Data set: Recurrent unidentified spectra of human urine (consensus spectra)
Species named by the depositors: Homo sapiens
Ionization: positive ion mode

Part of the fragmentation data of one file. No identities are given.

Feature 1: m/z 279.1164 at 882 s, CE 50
strong (>30%): 249.0421 205.0159 179.0002 160.9897 149.0235 138.0326 134.9741 116.9635
medium (5-30%): 231.0318 203.0003 176.9846 158.9741 147.0379 132.9583

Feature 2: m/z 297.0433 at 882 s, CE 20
strong (>30%): 274.0250 273.0650 255.0543 232.9286 212.0244 95.0858
medium (5-30%): 279.2322 251.1798 237.0437 228.0193 214.9180 184.0297 182.0138 170.0140

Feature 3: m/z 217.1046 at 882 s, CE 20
strong (>30%): 217.1046
weak (<5%): 217.1582

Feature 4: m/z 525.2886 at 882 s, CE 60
strong (>30%): 525.2880
weak (<5%): 481.2609 155.0678 127.0364 70.0650

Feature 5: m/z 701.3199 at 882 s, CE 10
strong (>30%): 701.3199
weak (<5%): 525.2885

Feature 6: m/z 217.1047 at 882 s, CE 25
strong (>30%): 217.1047
weak (<5%): 171.1168 152.9388 74.0967

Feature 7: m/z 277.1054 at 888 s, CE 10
strong (>30%): 277.1065
medium (5-30%): 232.1006 197.0810
weak (<5%): 259.1698 259.1337 259.0968 249.0441 241.1231 233.0703 215.0262 178.8207 178.2282 143.8312 117.1576

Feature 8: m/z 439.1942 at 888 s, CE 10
strong (>30%): 439.1941
medium (5-30%): 178.2252
weak (<5%): 390.2064 382.9017 329.0515 263.1279 253.0545 225.8733 224.9402 156.9463 143.9964 87.9985 85.0984 57.0452

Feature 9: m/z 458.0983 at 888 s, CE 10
strong (>30%): 458.0978 337.0781
medium (5-30%): 419.7172 417.0683 390.2057 386.7487 383.1615 382.1589 296.7993 287.2471 282.1711 198.0356 195.0781 114.1512

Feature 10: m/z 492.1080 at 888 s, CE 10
strong (>30%): 492.1073
weak (<5%): 378.2115 352.7781 321.7597 316.1537 316.0751 308.9976 300.2990 263.1626 195.7838 173.8442 173.1967 157.0021 84.0091

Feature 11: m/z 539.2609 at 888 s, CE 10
strong (>30%): 539.2581 363.2279 303.1957 285.1853 61.0399
medium (5-30%): 479.2281 461.2168 443.2049 363.1426 345.2181 284.3363 237.0718 219.0606 178.2291

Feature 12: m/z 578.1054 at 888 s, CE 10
strong (>30%): 578.1052
weak (<5%): 454.2552 443.3359 402.0733 275.9685 262.9613 138.0803 97.8944

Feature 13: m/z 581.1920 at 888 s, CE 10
strong (>30%): 581.1923 553.1967
medium (5-30%): 571.2084 535.1852 298.1811 279.0020 260.9918
weak (<5%): 576.2083 540.1798 522.5771 515.0101 468.9608 293.2560 289.0580

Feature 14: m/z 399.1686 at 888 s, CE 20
strong (>30%): 353.1614 223.0945 223.0603 195.0767
medium (5-30%): 399.1670 381.1563 339.0535 335.1513 199.0735
weak (<5%): 376.1067 299.1631 283.0633 129.0546 98.9155

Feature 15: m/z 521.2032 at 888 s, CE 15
strong (>30%): 521.2031
medium (5-30%): 327.1600
weak (<5%): 500.4248 468.1113 439.0512 412.2758 374.2415 345.1705 299.0622 204.0919 196.9746 162.1884 150.1523 111.9603

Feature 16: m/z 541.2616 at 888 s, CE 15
strong (>30%): 541.2615
weak (<5%): 515.8526 474.1364 418.1238 394.1451 347.2217 331.2744 328.7809 277.9743 205.1620 178.2266 135.0414 133.9620 68.0041

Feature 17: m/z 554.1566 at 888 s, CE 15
strong (>30%): 554.1572
medium (5-30%): 466.1421 438.1458 378.1240 360.1163
weak (<5%): 537.4363 521.0485 456.5023 425.9373 368.0674 324.2519 292.9875 265.2533 132.9914

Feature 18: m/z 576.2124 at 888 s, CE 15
strong (>30%): 553.1962 535.1857 493.1755
medium (5-30%): 475.2024 475.1648 447.1702 432.1213 407.9292 396.4598 178.2287 176.9056 85.9436 82.9038 69.0778

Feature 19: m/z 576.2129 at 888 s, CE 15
strong (>30%): 553.1966 535.1855 493.1758
medium (5-30%): 571.2070 475.1652 465.1808 447.1714 437.2261 437.1861 430.8864 330.9674 214.9863
weak (<5%): 408.0909 137.8495

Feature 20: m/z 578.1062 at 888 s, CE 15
strong (>30%): 578.1050
medium (5-30%): 402.0735 178.2269
weak (<5%): 560.0856 555.2833 478.1910 453.2186 444.4436 430.2608 319.0844 317.7440 266.2795 114.0568 88.0629

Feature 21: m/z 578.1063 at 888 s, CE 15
strong (>30%): 578.1053
medium (5-30%): 402.0733
weak (<5%): 531.0559 516.8339 453.2250 418.8663 360.6832 312.2752 210.2155 105.8735 93.8839 54.0576 52.9917

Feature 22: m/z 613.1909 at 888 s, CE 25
strong (>30%): 292.9922
medium (5-30%): 554.1594 553.1595 435.1321 347.1154 311.0026 285.1856 264.9972 226.2097 204.9762 176.9810 172.9859
weak (<5%): 393.1177 212.2328

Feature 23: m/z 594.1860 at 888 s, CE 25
strong (>30%): 553.1586 393.1208
medium (5-30%): 571.1702 551.1441 437.1476 435.1322 419.1382 377.1268 375.1103 373.0953 359.1156 285.1855 274.0241 250.9701

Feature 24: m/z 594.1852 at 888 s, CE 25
strong (>30%): 553.1591
medium (5-30%): 571.1698 437.1487 435.1320 419.1381 393.1223 377.1272 373.0955 359.1159 347.1157 285.1856 274.0238 250.9701 186.0076

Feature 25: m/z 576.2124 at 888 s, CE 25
strong (>30%): 493.1752 475.1644 447.1700 437.1867
medium (5-30%): 553.1975 535.1844 511.1865 465.1806 232.9974 214.9869 186.9915 178.2280 129.8803 120.9116

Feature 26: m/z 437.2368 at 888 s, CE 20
strong (>30%): 437.2370
medium (5-30%): 261.1485 261.1113
weak (<5%): 432.9156 419.1365 397.1534 379.1422 302.8218 298.1272 295.9587 261.1244 261.0749 112.0491 70.9430

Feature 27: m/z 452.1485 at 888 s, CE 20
strong (>30%): 331.1290 313.1183 303.1340
medium (5-30%): 285.1235 241.1436
weak (<5%): 384.3373 343.0842 317.1960 280.7678 276.1248 188.1784 163.1329 145.1224 131.0067

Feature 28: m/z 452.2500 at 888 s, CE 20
strong (>30%): 434.2397 303.1459
medium (5-30%): 452.2503 429.9385 428.9403 410.9305 331.1915 317.1974 277.1414 276.1277 275.1501 275.1261 265.0354 220.1079

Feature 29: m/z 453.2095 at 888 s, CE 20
strong (>30%): 453.2099
medium (5-30%): 429.9392 277.1412
weak (<5%): 430.9361 411.9260 290.1989 277.1060 254.2430 115.0182 99.9049 64.0575 54.9350

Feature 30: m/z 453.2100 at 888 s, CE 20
strong (>30%): 453.2099
medium (5-30%): 435.2436 429.9384 410.9680 319.1054 277.1411
weak (<5%): 304.1504 297.0647 277.1578 197.9521 197.2340 177.0844 161.8514 125.9828
